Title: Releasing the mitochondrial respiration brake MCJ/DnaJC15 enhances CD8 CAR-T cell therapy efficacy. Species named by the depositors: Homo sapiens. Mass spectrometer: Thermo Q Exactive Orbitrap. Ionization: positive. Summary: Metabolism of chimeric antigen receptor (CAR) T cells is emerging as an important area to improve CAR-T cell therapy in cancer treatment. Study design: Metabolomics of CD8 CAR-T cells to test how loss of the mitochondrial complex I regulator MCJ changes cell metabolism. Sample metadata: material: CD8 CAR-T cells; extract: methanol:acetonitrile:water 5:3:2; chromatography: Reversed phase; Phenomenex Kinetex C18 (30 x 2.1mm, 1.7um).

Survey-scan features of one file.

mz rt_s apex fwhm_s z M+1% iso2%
84.044 40 3.1e4 6 - - -
836.544 40 3.1e4 2 - - -
242.022 40 2.8e4 4 - - -
844.604 40 2.6e4 3 - - -
100.112 40 2.6e4 5 - - -
269.175 40 2.2e4 4 - - -
388.268 40 2.2e4 2 - - -
265.180 40 2.1e4 3 - - -
358.259 40 2.1e4 3 - - -
324.269 40 1.2e5 1 - - -
181.988 40 9.1e4 8 - - -
255.159 40 5.6e4 2 - - -
225.196 41 6.5e4 2 - - -
377.309 41 3.5e4 2 - - -
223.988 41 1.3e5 10 - - -
322.259 41 8.2e4 1 - - -
153.139 41 3.9e4 10 - - -
216.981 41 3.9e4 8 - - -
341.029 41 3.5e4 3 - - -
299.044 41 3.5e4 6 - - -
293.211 41 3.0e4 3 - - -
283.190 41 2.6e4 2 - - -
446.311 41 1.2e5 1 - - -
416.373 41 1.1e5 3 - - -
112.018 41 1.0e5 4 - - -
529.183 41 9.3e4 2 - - -
500.277 41 7.9e4 2 - - -
247.166 41 7.3e4 9 - - -
764.544 41 6.2e4 5 - - -
904.591 41 5.9e4 6 - - -
911.562 41 4.8e4 4 - - -
330.264 41 4.7e4 3 - - -
817.578 41 4.4e4 5 - - -
97.076 41 4.3e4 6 - - -
267.195 41 3.7e4 4 - - -
282.279 41 3.4e4 2 - - -
174.957 41 3.0e4 4 - - -
703.575 41 3.0e4 4 - - -
297.242 41 2.5e4 3 - - -
840.574 42 1.3e5 5 1 38 -
627.535 42 1.3e5 4 1 52 -
603.535 42 1.1e5 2 - - -
258.279 42 1.1e5 2 - - -
124.087 42 1.0e5 6 - - -
577.519 42 9.0e4 3 1 38 -
838.559 42 7.2e4 6 1 74 -
814.559 42 6.4e4 6 - - -
887.564 42 5.7e4 5 - - -
140.996 42 4.2e4 8 - - -
223.096 42 1.3e5 2 - - -
110.522 42 1.3e5 8 - - -
89.507 42 1.2e5 2 - - -
842.590 42 1.1e5 5 1 46 -
111.519 42 1.1e5 4 - - -
473.265 42 1.1e5 1 - - -
503.311 42 8.6e4 1 - - -
237.185 42 7.4e4 4 - - -
907.609 42 7.2e4 2 - - -
905.595 42 6.9e4 2 - - -
762.601 42 6.6e4 7 - - -
179.014 42 6.4e4 2 - - -
882.605 42 5.8e4 4 - - -
140.991 42 5.0e4 1 - - -
87.838 42 4.8e4 5 - - -
153.993 42 4.8e4 8 - - -
354.933 42 3.9e4 2 - - -
143.981 42 3.5e4 7 - - -
256.227 42 9.4e4 2 - - -
131.534 42 7.9e4 3 - - -
130.533 42 6.5e4 7 - - -
109.522 42 5.0e4 4 - - -
251.200 42 3.4e4 7 - - -
278.248 43 1.0e5 2 - - -
184.073 43 4.7e4 5 - - -
249.185 43 4.2e4 1 - - -
235.133 43 3.9e4 4 - - -
760.585 43 3.6e4 8 - - -
179.107 43 3.5e4 2 - - -
107.070 43 2.9e4 2 - - -
261.222 43 2.4e4 1 - - -
96.044 43 2.4e4 3 - - -
209.946 43 2.3e4 3 - - -
255.195 43 1.7e4 3 - - -
406.244 43 6.4e4 2 - - -
815.692 43 5.4e4 8 - - -
109.101 43 2.8e4 2 - - -
378.213 43 2.7e4 2 - - -
219.174 43 2.1e4 1 - - -
178.991 43 1.9e4 3 - - -
180.138 43 1.8e4 3 - - -
195.138 43 1.7e4 3 - - -
294.243 43 6.5e4 2 - - -
186.185 43 3.9e4 2 - - -
474.285 43 3.8e4 2 - - -
227.201 43 3.8e4 3 - - -
332.331 44 1.2e5 2 1 26 -
195.102 44 5.4e4 1 - - -
570.355 44 4.3e4 2 - - -
285.205 44 3.1e4 2 - - -
281.248 44 1.9e4 4 - - -
131.974 44 1.9e4 3 - - -
170.981 44 1.2e4 3 - - -
789.620 44 7.2e4 9 - - -
320.256 44 6.8e4 2 - - -
263.237 44 5.0e4 2 - - -
470.369 44 4.9e4 1 - - -
343.332 44 4.3e4 2 - - -
253.180 44 2.6e4 3 - - -
732.553 44 2.1e4 4 - - -
786.601 44 1.7e4 4 - - -
774.637 44 1.3e4 4 - - -
496.340 45 1.4e5 2 1 27 -
200.201 45 9.4e4 2 - - -
279.232 45 5.4e4 2 - - -
382.316 45 5.1e4 1 - - -
318.241 45 3.8e4 4 - - -
144.987 45 1.9e4 3 - - -
342.300 45 1.8e4 2 - - -
270.315 45 1.7e4 2 - - -
211.169 45 1.5e4 2 - - -
88.112 45 1.2e4 4 - - -
171.113 45 9.4e3 3 - - -
98.984 45 7.8e4 2 - - -
140.011 45 5.0e4 2 - - -
341.316 45 4.9e4 4 - - -
235.169 46 8.1e4 2 - - -
522.356 46 6.9e4 2 1 26 -
284.331 46 3.9e4 3 - - -
528.410 46 2.8e4 2 - - -
221.117 46 2.4e4 5 - - -
616.463 46 2.4e4 2 - - -
318.887 46 6.7e3 3 - - -
299.162 46 5.7e4 2 - - -
488.358 46 4.4e4 2 - - -
388.212 46 3.9e4 2 - - -
440.358 46 3.5e4 2 - - -
504.360 46 3.1e4 3 - - -
396.332 46 2.7e4 2 - - -
484.384 46 2.5e4 3 - - -
381.111 46 1.1e4 3 - - -
121.028 47 7.9e4 2 - - -
336.311 47 2.5e4 3 - - -
313.236 47 2.4e4 5 - - -
291.253 47 2.2e4 2 - - -
348.921 47 4.6e3 3 - - -
324.217 47 1.4e5 2 1 18 -
223.097 47 8.7e4 3 - - -
177.077 48 5.4e3 3 - - -
637.494 48 7.1e4 2 - - -
111.092 48 6.5e4 2 - - -
502.374 48 5.0e4 2 - - -
137.082 48 3.9e4 4 - - -
110.071 48 3.6e4 3 - - -
113.071 48 3.5e4 6 - - -
378.321 48 3.3e4 2 - - -
153.114 48 2.8e4 2 - - -
126.103 48 2.0e4 2 - - -
87.092 48 1.9e4 7 - - -
580.416 48 1.6e4 2 - - -
602.429 48 1.4e4 2 - - -
136.087 48 1.4e4 6 - - -
117.066 48 1.3e4 5 - - -
305.269 48 1.2e4 2 - - -
327.251 48 1.2e4 2 - - -
155.129 48 9.8e3 2 - - -
304.894 48 8.5e3 4 - - -
178.109 48 8.4e3 3 - - -
131.082 48 8.2e3 2 - - -
520.436 48 8.0e3 3 - - -
134.071 48 7.8e3 5 - - -
210.128 48 5.6e3 3 - - -
200.093 48 5.4e3 2 - - -
100.039 49 9.9e4 5 - - -
98.071 49 9.2e4 5 - - -
122.071 49 4.8e4 5 - - -
163.098 49 4.2e4 5 - - -
99.055 49 3.3e4 5 - - -
154.098 49 2.8e4 5 - - -
85.040 49 2.7e4 5 - - -
138.066 49 2.2e4 5 - - -
448.290 49 1.5e4 3 - - -
558.403 49 1.3e4 2 - - -
156.077 49 1.1e4 4 - - -
124.051 49 9.5e3 4 - - -
139.074 49 9.0e3 3 - - -
135.079 49 8.9e3 4 - - -
84.044 49 8.4e3 4 - - -
732.549 50 4.3e4 2 - - -
197.103 50 3.0e4 5 - - -
238.130 50 3.0e4 5 - - -
166.098 50 1.9e4 9 - - -
514.377 50 1.6e4 2 - - -
120.056 50 8.2e3 4 - - -
150.066 50 7.0e3 3 - - -
141.079 50 6.5e3 3 - - -
196.119 50 5.4e3 3 - - -
556.442 50 1.4e5 2 - - -
512.416 50 1.2e5 1 1 25 -
782.519 50 2.8e4 2 2 86 -
804.531 50 2.8e4 2 2 84 -
760.506 50 2.5e4 2 2 83 -
152.082 50 2.1e4 5 - - -
223.064 50 1.7e4 3 - - -
161.082 50 1.6e4 5 - - -
492.364 50 1.6e4 2 2 56 -
470.350 50 1.4e4 3 - - -
892.583 50 1.3e4 4 - - -
175.098 50 8.8e3 4 - - -
150.103 50 7.5e3 5 - - -
363.310 50 6.8e4 3 - - -
380.337 50 6.3e4 2 - - -
341.266 50 3.7e4 2 - - -
738.492 50 2.8e4 2 2 69 -
716.480 50 1.7e4 2 - - -
746.563 50 1.6e4 2 - - -
633.485 50 1.1e4 4 - - -
612.557 50 1.0e4 7 - - -
643.527 50 9.6e3 4 - - -
614.483 51 4.0e4 3 - - -
146.973 51 3.8e4 3 - - -
658.510 51 3.2e4 2 - - -
297.240 51 2.8e4 2 - - -
702.536 51 2.4e4 2 - - -
336.311 51 1.7e4 2 - - -
601.487 51 8.5e3 4 - - -
817.649 51 7.5e3 4 - - -
482.405 51 1.0e5 2 1 27 -
526.431 51 9.2e4 2 1 29 -
570.457 51 5.5e4 3 1 36 -
146.973 51 3.5e4 6 - - -
450.378 51 2.7e4 3 - - -
503.334 51 2.1e4 2 - - -
355.281 52 9.5e4 2 - - -
195.123 52 7.8e4 5 - - -
151.097 52 7.4e4 2 - - -
350.326 52 7.2e4 2 - - -
377.326 52 7.0e4 2 - - -
371.255 52 6.2e4 2 - - -
399.308 52 6.0e4 2 - - -
415.282 52 5.9e4 2 - - -
443.334 52 4.1e4 2 - - -
333.300 52 3.3e4 2 - - -
459.307 52 3.1e4 2 - - -
311.255 52 2.5e4 2 - - -
706.538 53 6.6e3 4 - - -
146.974 53 1.3e5 3 - - -
408.368 53 1.3e5 1 - - -
452.394 53 1.1e5 2 - - -
496.420 53 8.7e4 1 - - -
758.222 53 8.0e4 5 1 66 51
584.472 53 7.8e4 2 - - -
760.584 53 7.7e4 2 1 52 -
540.446 53 7.4e4 3 - - -
773.493 53 5.6e4 2 - - -
684.203 53 5.5e4 3 1 67 43
147.055 53 5.4e4 2 - - -
470.312 53 5.3e4 3 1 28 -
630.618 53 5.1e4 2 - - -
364.342 53 4.1e4 2 - - -
215.125 53 3.7e4 4 - - -
356.352 53 3.1e4 2 - - -
239.149 53 3.0e4 6 - - -
193.986 53 2.9e4 4 - - -
648.629 53 2.5e4 3 1 28 -
851.639 53 2.4e4 4 - - -
480.362 53 2.3e4 2 - - -
374.243 53 1.7e4 4 - - -
530.848 53 1.7e4 5 - - -
734.568 53 1.6e4 2 - - -
399.027 53 1.6e4 6 - - -
354.336 53 1.5e4 3 - - -
355.063 53 1.5e4 4 - - -
487.192 53 1.5e4 6 - - -
234.097 53 1.4e4 4 - - -
368.425 53 1.4e4 2 - - -
670.611 53 1.4e4 5 - - -
673.340 53 1.4e4 4 - - -
188.082 53 1.3e4 2 - - -
315.178 53 1.2e4 4 - - -
315.004 53 1.2e4 5 - - -
188.164 53 1.2e4 4 - - -
184.907 54 1.3e5 2 - - -
482.312 54 1.2e5 3 1 26 -
121.966 54 1.2e5 4 - - -
86.096 54 1.2e5 2 - - -
113.107 54 1.2e5 2 - - -
111.092 54 1.1e5 2 - - -
156.042 54 1.1e5 4 - - -
233.078 54 1.1e5 4 - - -
118.086 54 1.1e5 2 - - -
168.933 54 1.0e5 2 - - -
112.896 54 1.0e5 2 - - -
152.959 54 9.9e4 2 - - -
102.091 54 9.6e4 2 - - -
449.348 54 9.6e4 2 - - -
292.202 54 9.5e4 4 - - -
121.076 54 9.2e4 2 - - -
531.407 54 8.7e4 2 1 30 -
190.912 54 7.8e4 4 - - -
273.167 54 7.5e4 2 - - -
173.071 54 7.5e4 2 - - -
553.389 54 7.5e4 2 - - -
233.915 54 7.2e4 4 - - -
213.006 54 7.0e4 3 - - -
342.336 54 6.9e4 4 - - -
141.139 54 6.2e4 2 - - -
328.321 54 6.1e4 2 - - -
108.081 54 6.1e4 2 - - -
115.086 54 6.0e4 2 - - -
137.046 54 5.9e4 2 - - -
262.091 54 5.9e4 4 - - -
235.913 54 5.9e4 4 - - -
94.065 54 5.9e4 2 - - -
114.066 54 5.8e4 4 - - -
206.886 54 5.7e4 2 - - -
315.017 54 5.7e4 4 - - -
97.076 54 5.6e4 3 - - -
174.938 54 5.6e4 4 - - -
314.183 54 5.4e4 2 - - -
88.112 54 5.3e4 2 - - -
161.071 54 5.3e4 4 - - -
146.118 54 5.3e4 2 - - -
155.118 54 5.2e4 2 - - -
139.086 54 5.1e4 2 - - -
186.923 54 5.0e4 4 - - -
139.123 54 5.0e4 2 - - -
170.949 54 5.0e4 2 - - -
223.048 54 5.0e4 2 - - -
264.844 54 4.8e4 4 - - -
169.076 54 4.8e4 2 - - -
150.127 54 4.7e4 2 - - -
100.075 54 4.7e4 2 - - -
114.091 54 4.7e4 2 - - -
123.091 54 4.7e4 3 - - -
154.975 54 4.7e4 2 - - -
147.091 54 4.6e4 2 - - -
453.167 54 4.4e4 4 - - -
122.096 54 4.4e4 3 - - -
248.870 54 4.3e4 4 - - -
125.071 54 4.2e4 2 - - -
129.102 54 4.2e4 2 - - -
170.071 54 4.1e4 2 - - -
261.130 54 4.0e4 4 - - -
150.977 54 3.9e4 4 - - -
462.861 54 3.9e4 2 - - -
252.894 54 3.9e4 2 - - -
140.068 54 3.8e4 6 - - -
132.003 54 3.8e4 4 - - -
130.065 54 3.8e4 2 - - -
137.107 54 3.7e4 2 - - -
394.874 54 3.7e4 4 - - -
279.059 54 3.4e4 4 - - -
195.080 54 3.4e4 4 - - -
184.181 54 3.4e4 2 - - -
96.922 54 3.4e4 2 - - -
161.107 54 3.2e4 3 - - -
321.131 54 3.2e4 3 - - -
175.086 54 3.2e4 4 - - -
370.367 54 3.1e4 2 - - -
135.117 54 3.0e4 2 - - -
135.092 54 3.0e4 2 - - -
171.092 54 3.0e4 4 - - -
153.102 54 3.0e4 2 - - -
326.886 54 3.0e4 3 - - -
165.077 54 3.0e4 2 - - -
114.893 54 2.9e4 3 - - -
260.897 54 2.9e4 3 - - -
365.157 54 2.9e4 2 - - -
316.087 54 2.9e4 4 - - -
221.032 54 2.8e4 3 - - -
118.123 54 2.7e4 3 - - -
116.107 54 2.6e4 6 - - -
130.097 54 2.4e4 5 - - -
368.352 54 2.4e4 4 - - -
245.056 54 2.4e4 3 - - -
262.040 54 2.3e4 4 - - -
149.107 54 2.3e4 3 - - -
254.910 54 2.0e4 3 - - -
119.060 54 2.0e4 2 - - -
434.312 54 2.0e4 3 - - -
132.102 54 1.9e4 5 - - -
116.143 54 1.9e4 5 - - -
174.149 54 1.9e4 4 - - -
375.214 54 1.8e4 3 - - -
200.902 54 1.7e4 4 - - -
397.080 54 1.6e4 9 - - -
271.151 54 1.6e4 4 - - -
487.339 54 1.6e4 2 - - -
161.018 54 1.5e4 7 - - -
191.081 54 1.5e4 3 - - -
160.087 54 1.5e4 5 - - -
239.093 54 1.4e4 2 - - -
234.146 54 1.3e4 5 - - -
137.071 54 1.2e4 3 - - -
522.436 54 3.2e4 2 - - -
836.614 55 1.6e4 4 - - -
185.954 55 1.2e4 6 - - -
257.136 55 9.6e3 5 - - -
110.020 55 5.7e4 4 - - -
536.165 55 3.6e4 2 1 54 -
